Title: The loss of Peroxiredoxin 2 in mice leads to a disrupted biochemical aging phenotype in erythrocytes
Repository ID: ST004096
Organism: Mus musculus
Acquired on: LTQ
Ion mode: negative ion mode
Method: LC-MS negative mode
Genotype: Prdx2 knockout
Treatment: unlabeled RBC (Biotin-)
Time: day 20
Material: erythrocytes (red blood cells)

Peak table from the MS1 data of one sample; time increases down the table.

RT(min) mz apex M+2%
4.92 442.8 3.3e3 -
4.92 402.2 3.2e3 -
4.92 352.8 3.2e3 -
4.92 414.4 2.9e3 -
4.92 551.8 2.7e3 -
4.92 302.3 2.5e3 -
4.92 485.7 2.4e3 -
4.92 471.1 2.2e3 -
4.92 554.4 2.2e3 -
4.92 564.1 2.0e3 -
4.92 753.5 1.9e3 -
4.92 571.5 1.7e3 -
4.92 509.0 1.6e3 -
4.92 756.7 1.4e3 -
4.92 663.7 1.3e3 -
4.92 380.0 1.6e4 -
4.92 685.4 6.9e3 -
4.92 341.2 5.7e3 -
4.92 538.0 5.5e3 -
4.92 491.9 4.7e3 -
4.92 445.1 3.5e3 -
4.92 590.1 3.0e3 -
4.92 549.4 2.9e3 -
4.92 272.2 2.7e3 -
4.92 524.4 2.2e3 -
4.92 289.6 2.1e3 -
4.92 681.5 2.1e3 -
4.92 346.5 2.1e3 -
4.92 824.9 2.1e3 -
4.92 396.6 2.0e3 -
4.92 552.9 1.9e3 -
4.92 388.4 1.8e3 -
4.92 410.4 1.7e3 -
4.92 743.0 1.6e3 -
4.93 380.3 1.6e4 -
4.93 251.0 1.5e4 -
4.93 250.1 1.3e4 -
4.93 212.1 1.1e4 -
4.93 303.1 7.7e3 -
4.93 343.1 4.2e3 -
4.93 845.0 3.6e3 -
4.93 565.6 3.4e3 -
4.93 510.2 3.1e3 -
4.93 342.2 3.1e3 -
4.93 348.2 2.7e3 -
4.93 556.6 2.5e3 -
4.93 439.2 2.3e3 -
4.93 628.7 2.2e3 -
4.93 648.0 2.0e3 -
4.93 519.5 1.9e3 -
4.93 578.0 1.8e3 -
4.93 683.5 1.8e3 -
4.93 291.2 1.8e3 -
4.93 482.3 1.7e3 -
4.93 287.4 1.7e3 -
4.93 837.3 1.6e3 -
4.93 755.5 1.5e3 -
4.93 265.0 7.0e3 -
4.93 252.1 6.0e3 -
4.93 210.0 5.1e3 -
4.93 398.4 4.6e3 -
4.93 396.1 3.2e3 -
4.93 304.1 3.0e3 -
4.93 646.0 3.0e3 -
4.93 349.1 2.7e3 -
4.93 350.4 2.2e3 -
4.93 466.5 2.1e3 -
4.93 475.4 2.0e3 -
4.93 444.1 1.7e3 -
4.93 586.8 1.7e3 -
4.93 522.8 1.6e3 -
4.93 531.4 1.6e3 -
4.93 634.9 1.4e3 -
4.94 376.3 1.3e4 -
4.94 480.2 6.7e3 -
4.94 514.0 3.7e3 -
4.94 502.2 3.4e3 -
4.94 506.7 2.8e3 -
4.94 560.2 2.4e3 -
4.94 394.5 2.3e3 -
4.94 450.8 2.1e3 -
4.94 273.3 2.1e3 -
4.94 274.4 2.0e3 -
4.94 671.2 1.5e3 -
4.94 420.3 1.4e3 -
4.95 481.2 3.7e3 -
4.95 505.8 2.8e3 -
4.95 369.1 2.1e3 -
4.95 370.1 2.0e3 -
4.95 638.2 1.7e3 -
4.95 453.3 1.4e3 -
4.96 360.2 1.2e4 -
4.96 338.4 2.5e3 -
4.96 387.5 2.4e3 -
4.96 847.4 2.2e3 -
4.96 416.2 1.8e3 -
4.96 408.9 1.8e3 -
4.96 373.5 4.3e3 -
4.96 347.3 3.1e3 -
4.96 557.1 1.9e3 -
